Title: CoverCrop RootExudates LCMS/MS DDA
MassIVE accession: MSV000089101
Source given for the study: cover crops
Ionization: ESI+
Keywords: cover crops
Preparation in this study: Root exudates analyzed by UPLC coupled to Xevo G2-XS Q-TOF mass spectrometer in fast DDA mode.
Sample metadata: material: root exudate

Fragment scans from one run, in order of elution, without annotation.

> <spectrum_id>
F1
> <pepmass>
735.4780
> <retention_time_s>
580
m/z,abundance
735.4874,100
674.2992,1
654.9592,1
648.8207,3
647.3854,1
632.2000,2
616.2214,2
544.8182,1
485.6613,2
451.9069,1
387.1912,1
334.1936,1
232.9365,1
207.1359,1
$$$$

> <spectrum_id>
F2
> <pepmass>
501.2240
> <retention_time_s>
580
m/z,abundance
483.2825,51
457.2477,37
456.1937,32
438.0494,43
417.1629,40
415.0913,100
397.2774,43
379.1682,31
357.1936,40
225.1138,48
215.0428,36
175.1494,40
165.0931,45
149.0353,33
$$$$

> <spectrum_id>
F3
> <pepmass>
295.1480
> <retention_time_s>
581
m/z,abundance
281.0449,10
280.1290,8
277.1243,10
265.0974,5
255.0948,5
239.1025,6
211.0973,22
211.0854,100
191.1051,7
188.1160,5
109.1047,8
107.0831,5
105.0344,7
95.0853,5
$$$$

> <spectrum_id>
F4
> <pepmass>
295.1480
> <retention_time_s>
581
m/z,abundance
281.0420,6
212.1517,6
212.0889,6
211.0878,100
200.1047,4
149.0962,4
138.9959,4
136.1184,4
135.1165,6
123.0823,4
121.1014,6
119.0937,6
108.0953,4
80.0586,6
$$$$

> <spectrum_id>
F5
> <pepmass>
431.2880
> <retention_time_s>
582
m/z,abundance
413.3227,10
413.2610,8
390.1567,9
372.1263,7
355.2753,9
272.2104,16
271.2086,100
254.2191,13
254.1960,13
253.1965,72
215.1870,8
197.1505,9
197.1296,8
121.0982,7
$$$$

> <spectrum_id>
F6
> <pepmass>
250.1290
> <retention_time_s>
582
m/z,abundance
236.1493,17
235.1467,23
235.1322,100
234.1280,21
222.1262,36
222.1008,27
208.1081,28
207.1127,78
207.1046,50
207.0873,22
165.0739,27
124.9764,30
116.0616,20
77.0379,17
$$$$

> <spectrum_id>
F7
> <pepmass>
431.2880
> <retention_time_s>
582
m/z,abundance
413.3035,18
337.2590,10
272.2107,7
271.2052,100
253.2030,24
253.1945,63
189.1686,5
161.1379,6
159.1132,8
157.1012,8
121.1072,9
121.1013,7
113.0567,6
111.0874,6
$$$$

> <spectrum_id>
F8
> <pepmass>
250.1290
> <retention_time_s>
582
m/z,abundance
235.1408,50
235.1129,47
222.1252,59
221.1277,39
219.1135,42
208.1158,41
208.1059,78
207.1008,100
206.0880,41
202.0739,50
194.1075,43
178.9633,61
168.0670,41
153.0770,48
$$$$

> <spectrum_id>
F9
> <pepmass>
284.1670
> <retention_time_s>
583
m/z,abundance
284.1667,35
277.1989,28
266.1949,100
266.0219,12
256.1222,17
252.9758,14
227.1820,13
221.1153,11
185.1190,18
161.1071,15
155.0877,14
147.0472,14
135.9313,12
109.1098,25
$$$$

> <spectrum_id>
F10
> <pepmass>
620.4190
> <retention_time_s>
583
m/z,abundance
604.4073,30
603.4166,41
543.3106,15
479.2685,15
325.2094,15
321.2484,25
277.2195,100
233.1914,15
221.1380,27
177.1207,49
133.0905,80
133.0836,41
131.0689,32
89.0625,18
$$$$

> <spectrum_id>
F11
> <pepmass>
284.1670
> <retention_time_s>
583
m/z,abundance
268.0036,32
267.1962,43
267.0399,43
267.0103,34
266.1938,100
266.1814,41
251.9696,56
250.9865,64
250.9724,80
214.1234,34
201.1711,61
200.1112,66
159.0909,48
155.0878,51
$$$$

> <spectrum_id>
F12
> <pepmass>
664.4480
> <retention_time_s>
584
m/z,abundance
664.4536,87
648.4349,42
647.4412,100
385.2236,17
321.2642,17
321.2473,30
277.2196,91
265.1660,17
221.1394,20
177.1111,54
133.0966,29
133.0863,83
121.0715,31
89.0609,21
$$$$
